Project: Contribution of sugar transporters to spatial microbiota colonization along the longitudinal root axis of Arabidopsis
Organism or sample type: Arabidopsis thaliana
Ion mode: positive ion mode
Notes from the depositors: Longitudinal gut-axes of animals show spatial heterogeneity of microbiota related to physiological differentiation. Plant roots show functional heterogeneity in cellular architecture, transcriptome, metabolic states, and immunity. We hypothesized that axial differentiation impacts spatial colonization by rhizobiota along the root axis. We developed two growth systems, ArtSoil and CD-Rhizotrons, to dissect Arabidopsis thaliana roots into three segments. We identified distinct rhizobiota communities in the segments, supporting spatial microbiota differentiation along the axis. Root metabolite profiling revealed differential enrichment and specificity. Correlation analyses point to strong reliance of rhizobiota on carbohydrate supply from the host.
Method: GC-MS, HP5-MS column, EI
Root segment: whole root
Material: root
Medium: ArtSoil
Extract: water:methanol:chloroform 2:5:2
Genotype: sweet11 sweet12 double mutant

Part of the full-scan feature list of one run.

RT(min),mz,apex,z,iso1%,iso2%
8.66,89.8,4.9e3,-,-,-
8.66,387.1,4.8e3,1,34,24
8.66,224.1,4.7e3,-,-,-
8.66,159.0,3.5e3,-,-,-
8.66,252.0,3.1e3,-,-,-
8.66,93.0,2.3e3,-,-,-
8.66,311.0,2.1e3,-,-,-
8.66,86.0,2.1e3,-,-,-
8.66,161.9,1.8e3,-,-,-
8.66,312.1,1.6e3,-,-,-
8.66,215.0,1.5e3,1,21,-
8.66,157.0,1.4e3,-,-,-
8.66,186.9,1.4e3,-,-,-
8.67,111.0,1.3e3,-,-,-
8.68,280.0,1.8e3,-,-,-
8.68,265.0,1.4e3,-,-,-
8.70,238.0,2.3e3,-,-,-
8.71,224.0,3.3e3,-,-,-
8.71,175.0,2.8e3,-,-,-
8.71,254.1,2.5e3,-,-,-
8.71,247.0,1.5e3,-,-,-
8.72,146.1,6.0e3,-,-,-
8.72,286.1,4.1e3,-,-,-
8.72,144.0,2.6e3,-,-,-
8.73,85.1,3.8e3,-,-,-
8.73,142.1,2.3e3,-,-,-
8.74,116.0,9.2e3,-,-,-
8.74,71.0,4.4e3,-,-,-
8.74,115.0,3.7e3,-,-,-
8.74,61.0,2.9e3,-,-,-
8.74,145.0,2.8e3,-,-,-
8.74,113.0,1.9e3,-,-,-
8.74,172.0,1.7e3,-,-,-
8.74,229.0,1.2e3,1,23,-
8.74,99.0,3.0e3,-,-,-
8.76,155.0,7.5e3,-,-,-
8.76,162.9,3.2e3,1,15,-
8.76,164.9,1.7e3,-,-,-
8.76,181.0,1.0e4,1,12,-
8.76,171.0,8.9e3,-,-,-
8.76,137.0,2.8e3,1,15,-
8.76,143.0,2.0e3,-,-,-
8.78,228.0,1.6e3,-,-,-
8.78,280.1,1.7e3,-,-,-
8.78,83.1,2.3e3,-,-,-
8.78,195.0,1.7e3,1,25,-
8.78,236.0,1.5e3,-,-,-
8.79,211.1,6.7e3,1,19,-
8.79,265.0,2.3e3,1,24,-
8.79,68.0,2.1e3,-,-,-
8.79,280.0,1.6e3,-,-,-
8.79,184.9,1.6e3,-,-,-
8.80,152.9,1.7e3,-,-,-
8.80,341.0,3.6e3,1,38,29
8.81,429.0,2.2e3,1,37,-
8.82,231.1,8.9e3,1,23,11
8.83,180.0,1.0e4,1,19,-
8.83,136.0,5.2e3,1,17,7
8.84,106.0,3.7e3,-,-,-
8.86,173.0,3.2e3,-,-,-
8.86,129.0,3.3e3,-,-,-
8.87,117.1,8.2e3,-,-,-
8.87,218.1,6.9e3,-,-,-
8.87,219.1,5.4e3,-,-,-
8.87,146.1,4.7e3,-,-,-
8.87,132.0,2.7e3,-,-,-
8.87,232.1,1.6e3,-,-,-
8.87,210.9,1.4e3,-,-,-
8.87,100.0,3.3e3,-,-,-
8.87,220.1,2.0e3,-,-,-
8.90,183.0,2.0e3,-,-,-
8.92,143.0,1.8e3,-,-,-
8.92,142.1,7.4e3,-,-,-
8.92,429.0,2.0e3,-,-,-
8.92,106.1,1.3e3,-,-,-
8.93,341.0,4.6e3,1,26,26
8.94,156.1,2.9e3,-,-,-
8.94,160.0,2.2e3,1,17,-
8.94,85.1,3.0e3,-,-,-
8.94,84.0,1.7e3,-,-,-
9.00,201.0,1.3e3,1,22,-
9.00,203.0,2.2e3,-,-,-
9.00,185.0,1.3e3,-,-,-
9.01,117.0,6.4e3,-,-,-
9.01,112.0,1.8e3,-,-,-
9.01,217.0,1.5e3,-,-,-
9.02,86.0,6.1e3,-,-,-
9.02,100.0,4.0e3,-,-,-
9.02,277.1,1.3e3,-,-,-
9.02,250.0,1.3e3,-,-,-
9.03,276.1,3.9e3,-,-,-
9.03,249.1,3.8e3,-,-,-
9.03,250.1,2.0e3,-,-,-
9.03,198.9,1.6e3,-,-,-
9.04,172.0,7.2e3,-,-,-
9.04,133.0,5.9e3,-,-,-
9.04,61.0,2.1e3,-,-,-
9.04,145.0,1.6e3,-,-,-
9.04,262.0,1.3e3,-,-,-
9.04,129.0,4.8e3,-,-,-
